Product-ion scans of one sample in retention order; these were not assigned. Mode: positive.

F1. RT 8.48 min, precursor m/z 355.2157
m_z = [141.046,147.055,147.096,151.051,177.066,230.122,353.190,355.215]
h = [4,4,4,5,4,5,7,100]

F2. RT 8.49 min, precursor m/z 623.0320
m_z = [289.933,291.927,309.209,310.211,331.945,337.169,351.951,373.957,393.965,413.969,415.964,455.984,457.977,475.989,477.986,540.004,541.007,558.015,620.409,620.911,621.415,623.032]
h = [5,4,33,7,10,11,6,4,15,10,12,15,5,16,30,82,8,23,6,6,5,100]

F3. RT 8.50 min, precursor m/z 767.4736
m_z = [161.112,184.055,185.058,307.216,333.232,491.258,492.262,517.274,518.279,767.474]
h = [1,49,2,1,2,14,4,10,3,100]

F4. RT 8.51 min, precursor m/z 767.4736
m_z = [121.076,133.079,135.094,147.095,161.112,173.114,184.054,185.058,215.164,241.181,307.216,331.214,333.233,491.259,492.263,493.265,495.292,517.274,518.279,519.281,767.473]
h = [1,1,1,1,1,1,33,1,1,1,1,1,2,16,5,1,1,11,4,1,100]

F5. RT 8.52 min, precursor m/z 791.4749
m_z = [104.081,132.077,146.961,161.112,184.054,243.070,333.234,495.289,515.259,516.262,517.274,518.278,519.283,731.500,788.604,789.512,789.609,791.474]
h = [2,1,1,1,14,2,1,1,15,4,15,4,1,1,1,1,1,100]

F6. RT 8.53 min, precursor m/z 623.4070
m_z = [289.933,309.208,310.211,331.945,337.167,338.171,351.951,353.949,393.962,395.960,413.971,415.966,455.983,457.980,475.988,477.985,540.003,541.007,558.016,623.407]
h = [6,54,11,10,15,6,9,5,17,5,14,11,22,5,21,43,100,12,32,12]

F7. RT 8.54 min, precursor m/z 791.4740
m_z = [86.067,104.080,119.061,132.080,146.960,184.055,185.023,243.070,495.290,515.260,516.260,517.274,518.279,731.495,732.504,735.535,772.578,788.603,789.587,791.474]
h = [1,3,1,1,1,39,1,2,1,17,6,17,5,1,1,1,1,3,2,100]

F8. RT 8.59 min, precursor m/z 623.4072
m_z = [309.208,310.211,311.214,331.945,337.168,338.172,393.965,413.971,415.967,455.984,475.990,477.984,540.004,541.006,558.015,623.409]
h = [100,22,2,3,16,4,6,4,4,6,5,9,26,3,10,5]

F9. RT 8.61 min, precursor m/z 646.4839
m_z = [135.094,262.240,264.256,265.259,280.251,327.219,341.199,342.203,343.214,357.195,500.478,502.495,503.495,518.490,519.491,520.505,521.509,522.522,523.525,643.435,643.544,644.432]
h = [11,16,80,14,28,15,36,10,12,11,28,100,28,28,17,86,35,48,15,93,26,74]

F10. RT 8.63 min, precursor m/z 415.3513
m_z = [81.040,95.059,107.058,131.062,135.057,135.093,145.078,147.097,149.112,157.081,159.096,163.127,171.098,173.114,175.093,184.053,201.109,233.218,397.337,398.341,400.329,415.350]
h = [11,15,6,7,7,10,9,7,6,12,14,6,7,9,16,6,6,6,31,9,7,100]

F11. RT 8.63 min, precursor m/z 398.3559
m_z = [72.013,142.100,143.103,160.113,161.118]
h = [11,100,9,43,4]

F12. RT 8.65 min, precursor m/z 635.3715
m_z = [121.076,157.080,171.097,305.201,309.229,311.224,321.172,322.176,323.182,337.168,338.171,339.184,340.187,355.181,632.464,633.151,633.452,635.376]
h = [2,3,3,2,6,2,100,22,4,21,6,10,2,2,3,4,4,3]

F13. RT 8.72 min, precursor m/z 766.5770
m_z = [184.055,185.059,493.274,515.257,625.520,626.521,766.576]
h = [100,5,4,3,7,3,5]

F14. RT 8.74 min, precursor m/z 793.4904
m_z = [184.054,185.058,491.258,492.262,517.278,543.290,790.582,791.587,793.490]
h = [100,5,16,5,3,7,4,3,90]

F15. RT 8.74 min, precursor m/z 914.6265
m_z = [104.081,179.160,257.213,274.241,275.226,280.252,376.314,394.325,536.479,554.492,555.496,556.501,572.504,573.504,734.557,735.567,896.616,910.569,910.718,911.565,911.720,912.729]
h = [23,22,100,59,30,88,51,57,31,93,43,21,90,43,30,21,26,24,54,30,76,27]

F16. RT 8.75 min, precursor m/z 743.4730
m_z = [124.976,184.054,185.057,309.231,491.258,492.262,493.275,494.276,495.288,681.477,740.561,741.569,743.473]
h = [2,92,4,3,15,4,10,3,2,2,2,2,100]

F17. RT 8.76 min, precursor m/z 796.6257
m_z = [104.080,132.078,184.055,185.058,793.490,794.495,796.623]
h = [10,4,100,6,8,5,7]

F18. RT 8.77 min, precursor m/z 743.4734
m_z = [184.055,185.058,428.369,493.277,681.483,740.563,743.472]
h = [100,4,2,2,3,3,22]

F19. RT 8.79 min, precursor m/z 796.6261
m_z = [104.080,132.079,184.055,185.058,793.492,796.625]
h = [7,3,100,7,3,7]

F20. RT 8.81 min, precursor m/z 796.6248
m_z = [104.080,132.078,184.055,185.058,793.488,796.623]
h = [9,3,100,5,3,8]

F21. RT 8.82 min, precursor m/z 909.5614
m_z = [104.082,132.078,184.055,313.263,314.266,597.451,653.316,654.316,659.365,660.365,661.377,747.497,748.512,769.491,851.557,892.634,893.637,909.560]
h = [2,1,1,1,1,1,2,1,6,2,1,1,1,1,1,1,1,100]

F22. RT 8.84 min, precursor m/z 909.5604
m_z = [104.080,132.077,184.056,207.980,313.266,314.266,365.099,653.314,654.318,659.362,660.367,747.505,748.516,769.491,851.552,892.635,893.630,909.560]
h = [2,1,1,1,1,1,1,3,1,7,2,1,1,1,1,1,1,100]

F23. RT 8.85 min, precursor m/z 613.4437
m_z = [85.000,95.057,109.074,175.129,193.141,257.236,295.179,296.181,311.152,325.168,339.185,341.198,357.196,358.197,567.402,595.434,596.437,610.422,610.504,611.426,611.506,613.443]
h = [15,6,8,7,17,6,39,8,15,11,8,14,42,11,11,10,6,9,96,31,53,100]

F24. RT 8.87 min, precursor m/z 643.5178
m_z = [95.058,126.008,133.078,256.250,262.240,263.242,264.254,280.251,281.254,334.303,339.183,341.199,500.480,501.484,502.491,518.490,519.493,520.502,625.507,640.515,641.420,643.525]
h = [3,2,3,3,58,13,7,25,4,4,3,8,88,36,11,100,38,11,4,4,10,3]

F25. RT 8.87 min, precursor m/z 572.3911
m_z = [133.077,147.095,174.111,175.091,202.107,220.118,230.103,248.112,249.119,266.125,267.128,288.111,348.134,400.239,401.243,460.263,461.266,512.366,513.371,569.414,569.488,572.391]
h = [3,3,2,3,8,4,3,17,3,15,3,4,4,13,3,19,4,19,6,4,4,100]

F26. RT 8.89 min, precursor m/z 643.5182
m_z = [95.058,119.061,126.007,133.077,245.212,256.250,262.240,263.243,264.253,280.251,281.254,334.302,341.200,500.479,501.483,502.488,518.491,519.494,520.499,625.507,626.509,641.419]
h = [4,3,3,3,4,3,66,13,2,23,5,4,3,100,39,8,100,38,8,4,2,2]

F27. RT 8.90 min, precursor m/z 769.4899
m_z = [184.055,185.058,339.281,493.273,494.279,517.275,518.279,625.519,626.523,627.526,766.580,769.489]
h = [100,4,2,9,3,10,3,11,7,2,2,71]

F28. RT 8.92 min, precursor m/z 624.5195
m_z = [84.999,165.144,189.146,207.158,262.239,309.196,393.964,455.984,475.992,477.986,540.004,558.013,622.028,624.520]
h = [2,4,2,5,4,2,3,2,2,4,12,4,100,36]

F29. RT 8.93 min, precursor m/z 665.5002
m_z = [129.980,147.992,175.091,300.280,301.207,327.218,329.104,357.099,389.128,500.481,538.519,539.519,540.474,541.476,542.483,558.484,559.487,560.485,561.498,662.446,663.459,665.500]
h = [15,70,4,3,2,4,11,9,5,4,14,6,85,30,5,90,35,5,3,3,5,100]

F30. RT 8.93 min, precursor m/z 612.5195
m_z = [84.999,95.057,109.075,123.093,144.079,177.146,193.142,195.157,239.223,257.234,295.178,296.185,297.194,298.198,311.151,341.201,357.194,567.401,609.425,610.432,610.503,612.519]
h = [17,3,3,2,4,5,3,7,4,5,8,2,25,5,3,3,7,3,3,2,21,100]

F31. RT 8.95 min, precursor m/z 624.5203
m_z = [84.999,109.075,144.080,165.143,189.145,207.158,262.240,309.198,393.964,455.984,475.989,477.985,540.004,558.016,622.029,622.505,624.520]
h = [4,2,2,7,3,7,5,3,3,2,3,6,14,4,100,2,54]

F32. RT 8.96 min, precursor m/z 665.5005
m_z = [101.946,129.979,147.991,300.278,301.204,327.219,359.210,500.478,518.496,538.516,539.515,540.473,541.476,542.478,558.485,559.488,560.489,662.456,663.467,665.499]
h = [3,14,83,3,2,2,2,3,2,16,4,90,33,7,96,42,6,3,5,100]

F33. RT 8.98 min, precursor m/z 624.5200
m_z = [85.000,95.058,109.075,165.144,189.146,207.157,262.240,309.196,393.964,455.984,475.991,477.987,540.004,558.016,622.029,624.520]
h = [3,2,2,6,3,7,4,2,3,3,3,4,12,4,100,53]

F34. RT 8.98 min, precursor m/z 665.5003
m_z = [101.944,121.076,129.980,133.078,147.991,175.091,300.276,327.216,349.263,500.478,538.518,539.522,540.473,541.478,542.482,558.485,559.488,560.490,647.488,662.454,663.469,665.501]
h = [4,3,17,3,92,3,3,3,3,3,13,6,98,35,6,93,40,6,3,4,5,100]

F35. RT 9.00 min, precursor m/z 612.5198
m_z = [83.057,84.999,95.057,97.074,109.075,121.076,135.094,144.080,171.047,177.145,195.157,239.222,257.235,275.246,295.180,297.195,298.199,355.179,356.272,609.423,610.504,612.520]
h = [1,20,2,2,2,1,1,4,1,6,7,4,4,1,2,26,5,1,2,2,6,100]

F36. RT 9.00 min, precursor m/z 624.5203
m_z = [84.999,95.058,109.075,165.144,189.146,207.158,262.240,309.195,393.963,455.983,475.989,477.986,540.003,558.014,622.029,624.520]
h = [4,2,3,7,3,7,3,3,3,2,3,5,13,4,100,54]

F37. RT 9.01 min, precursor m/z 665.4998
m_z = [129.979,133.077,147.992,148.995,149.075,166.005,300.281,301.204,327.218,349.260,500.477,538.520,539.519,540.473,541.476,542.480,558.484,559.488,560.493,662.466,663.456,665.501]
h = [14,2,92,2,3,3,4,3,3,3,3,13,7,90,36,8,100,42,9,2,4,94]

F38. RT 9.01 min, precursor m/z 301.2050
m_z = [91.026,93.042,105.043,107.059,119.060,121.077,131.063,133.078,135.059,143.063,145.079,147.095,149.074,157.080,159.095,161.076,163.091,171.097,173.113,175.092,197.114,285.209]
h = [36,62,77,58,64,59,40,55,34,42,74,39,48,35,36,38,100,33,30,84,31,31]

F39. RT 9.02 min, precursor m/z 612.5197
m_z = [83.056,85.000,95.058,97.074,109.075,111.091,135.094,144.080,153.143,171.045,177.145,195.157,239.222,257.233,295.179,297.195,298.199,355.181,356.271,609.420,610.504,612.520]
h = [1,20,2,2,2,1,1,5,1,1,6,7,4,5,1,26,5,2,2,1,4,100]

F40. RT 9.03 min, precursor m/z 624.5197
m_z = [84.999,95.057,109.076,165.143,189.145,207.157,262.240,309.195,393.965,413.969,455.985,475.989,477.985,540.003,558.015,622.029,624.520]
h = [4,2,3,6,3,7,2,3,3,2,2,3,5,12,4,100,60]

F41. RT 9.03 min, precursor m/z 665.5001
m_z = [107.058,121.077,129.979,147.992,166.002,175.092,300.278,327.221,343.215,349.265,359.209,538.516,539.518,540.474,541.478,542.482,558.484,559.488,560.493,662.464,663.453,665.500]
h = [2,4,19,95,2,3,5,4,2,2,3,14,5,86,35,6,100,44,8,3,8,93]

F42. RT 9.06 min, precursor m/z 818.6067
m_z = [86.067,104.080,132.078,146.961,184.055,185.061,613.552,614.561,635.540,636.543,757.522,758.516,759.533,760.537,761.541,763.519,798.591,799.598,800.597,815.586,816.602,818.608]
h = [4,16,11,17,72,3,7,5,16,8,7,3,62,29,8,3,23,13,4,7,100,54]

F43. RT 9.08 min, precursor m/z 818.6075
m_z = [86.068,104.080,132.079,146.959,178.090,184.055,613.556,614.557,635.537,636.538,637.545,757.515,759.533,760.534,761.540,763.510,798.590,799.597,800.600,815.595,816.603,818.607]
h = [6,27,9,21,4,89,10,4,20,12,4,4,65,31,11,4,27,14,4,9,100,52]

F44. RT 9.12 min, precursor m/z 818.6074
m_z = [86.069,104.080,132.079,146.960,178.088,184.055,185.058,613.554,614.557,635.535,636.540,757.519,759.531,760.535,761.538,763.514,798.594,799.594,800.597,815.591,816.602,818.611]
h = [8,19,12,18,3,71,4,9,5,17,9,5,54,37,13,4,25,15,4,15,100,51]

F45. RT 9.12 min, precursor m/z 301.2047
m_z = [81.040,93.042,95.057,105.044,107.059,109.038,109.075,119.060,121.077,131.063,133.079,135.056,145.080,149.075,157.081,159.096,161.077,161.111,163.091,171.096,173.076,175.092]
h = [54,40,36,77,81,34,33,49,64,36,38,49,80,36,30,61,53,29,100,55,35,65]

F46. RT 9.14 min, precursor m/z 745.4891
m_z = [184.054,185.058,493.274,494.277,745.488]
h = [100,5,10,2,45]

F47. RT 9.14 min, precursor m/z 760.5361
m_z = [184.055,185.058,346.261,349.185,598.484,705.490,757.579,758.577,758.639,760.537]
h = [74,5,2,2,2,2,5,4,2,100]

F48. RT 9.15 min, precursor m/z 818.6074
m_z = [86.068,104.081,132.080,146.960,184.054,185.058,613.557,614.560,635.538,636.542,757.516,758.528,759.533,760.536,761.540,763.515,798.592,799.593,800.602,815.594,816.603,818.607]
h = [8,22,9,19,80,4,12,4,26,11,6,4,79,42,8,4,22,13,4,17,100,62]

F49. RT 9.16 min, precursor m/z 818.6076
m_z = [86.067,104.081,132.078,146.960,184.054,185.059,613.557,614.558,635.537,636.538,637.547,757.510,759.532,760.538,761.542,763.517,798.591,799.596,814.595,815.592,816.602,818.608]
h = [8,23,12,21,76,5,9,7,21,9,3,5,82,45,13,3,23,13,4,17,100,76]

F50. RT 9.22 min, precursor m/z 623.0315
m_z = [125.967,165.143,207.157,289.933,325.205,331.946,351.952,352.940,353.945,393.962,413.973,415.965,455.984,457.979,475.990,477.985,540.004,541.007,558.016,623.032]
h = [4,7,7,4,16,9,7,4,4,17,11,10,14,4,17,30,79,11,27,100]

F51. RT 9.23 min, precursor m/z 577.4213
m_z = [107.060,121.078,133.078,134.082,135.094,147.096,159.095,161.113,175.094,238.129,276.217,289.169,291.181,325.203,326.211,327.212,545.382,546.377,574.408,574.445,575.410,577.423]
h = [20,9,8,8,8,19,15,11,7,12,13,9,14,89,18,12,25,9,10,9,59,100]

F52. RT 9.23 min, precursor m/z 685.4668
m_z = [187.093,213.111,279.162,297.173,329.201,343.177,369.196,370.198,371.205,387.206,388.211,429.220,430.223,625.443,626.448,627.450,657.416,682.602,683.447,683.601,685.466]
h = [1,1,1,1,2,1,17,4,1,2,1,9,3,5,2,1,1,2,1,1,100]

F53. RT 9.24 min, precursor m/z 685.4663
m_z = [137.073,169.081,175.091,187.094,213.111,297.175,315.184,329.203,343.178,369.196,370.199,387.207,401.224,429.220,430.222,625.445,626.447,627.452,657.417,682.599,683.596,685.467]
h = [1,1,1,1,1,1,1,2,1,22,5,3,1,10,2,6,2,1,1,1,1,100]

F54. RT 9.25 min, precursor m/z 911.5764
m_z = [104.081,184.055,313.261,314.266,655.332,656.335,659.362,660.367,749.519,911.576]
h = [1,1,1,1,3,1,6,2,1,100]

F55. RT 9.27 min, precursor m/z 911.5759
m_z = [104.080,132.079,184.055,313.263,314.269,347.085,415.169,471.234,510.387,527.302,655.326,656.339,659.362,660.367,749.512,750.531,851.570,908.648,908.699,909.602,909.652,911.575]
h = [3,1,3,1,1,1,1,1,1,2,3,1,7,2,1,1,1,1,1,1,1,100]

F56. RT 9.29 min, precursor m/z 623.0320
m_z = [165.143,289.931,329.944,331.944,333.942,351.952,393.964,413.973,415.967,455.983,457.979,475.991,477.985,540.005,541.007,558.015,623.032]
h = [4,4,4,8,4,7,20,10,13,18,5,15,29,80,8,29,100]

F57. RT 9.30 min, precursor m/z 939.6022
m_z = [341.301,416.173,471.233,472.234,518.493,520.506,527.298,528.301,605.409,661.405,662.415,681.583,682.591,774.553,936.643,937.597,939.601]
h = [1,1,1,1,1,2,1,1,1,1,1,2,1,1,1,3,100]

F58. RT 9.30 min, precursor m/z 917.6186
m_z = [259.158,305.969,415.169,416.171,471.233,472.238,527.298,528.301,563.227,564.231,581.236,582.241,583.360,619.288,620.293,637.301,638.306,675.356,676.357,693.365,731.420,732.422]
h = [11,12,95,27,82,25,100,33,24,7,33,12,8,19,9,24,8,16,9,9,17,10]

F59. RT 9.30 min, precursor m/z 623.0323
m_z = [289.932,290.917,291.930,331.943,351.949,393.964,395.958,413.971,415.966,455.984,457.983,475.991,477.987,478.984,540.004,541.006,558.015,623.033]
h = [4,4,4,7,6,15,4,8,8,13,5,15,27,4,75,7,24,100]

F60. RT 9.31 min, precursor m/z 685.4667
m_z = [107.058,169.973,175.093,285.210,308.139,341.202,355.181,368.251,369.195,370.198,401.220,429.222,431.235,432.253,516.331,625.433,626.440,628.451,682.595,683.463,683.607,685.467]
h = [5,5,5,6,11,5,4,4,19,5,5,9,4,6,5,6,4,13,21,9,11,100]

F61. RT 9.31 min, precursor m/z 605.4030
m_z = [159.095,161.039,179.051,189.037,207.049,225.060,226.062,321.121,325.205,353.161,377.189,381.145,433.250,434.255,489.313,493.273,494.278,545.380,546.384,602.445,603.441,605.402]
h = [3,4,6,3,8,30,3,2,3,2,2,2,8,3,2,14,5,19,6,5,6,100]

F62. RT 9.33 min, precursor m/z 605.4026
m_z = [161.039,179.051,189.038,197.064,207.048,208.051,225.060,226.063,281.124,321.123,353.164,433.251,434.257,489.313,493.272,494.279,545.380,546.382,547.381,602.438,603.446,605.401]
h = [4,6,3,2,9,2,37,5,2,4,2,10,3,2,9,3,26,10,2,9,7,100]

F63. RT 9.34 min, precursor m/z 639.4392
m_z = [84.998,95.058,245.212,262.240,263.242,280.250,323.187,339.183,341.198,353.200,354.204,355.180,357.196,500.480,501.485,518.490,519.491,625.505,636.452,636.517,637.433,639.438]
h = [4,4,3,52,5,22,5,9,4,88,19,6,4,100,17,79,11,5,4,5,9,32]

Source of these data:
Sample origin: Sarcophyton glaucum
Instrument: maXis
Study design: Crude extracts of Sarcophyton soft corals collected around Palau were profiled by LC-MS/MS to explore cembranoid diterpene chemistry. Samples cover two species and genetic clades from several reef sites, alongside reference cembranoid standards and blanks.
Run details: strain: S. glaucum clade D; extract: dichloromethane-methanol (1:1); latitude and longitude as deposited: 7.21 N, 134.38 E; setting: Neco Channel; method: C18 reverse phase, ESI positive, maXis; material: soft coral crude extract
Dataset: Sarcophyton coral samples from Palau
Repository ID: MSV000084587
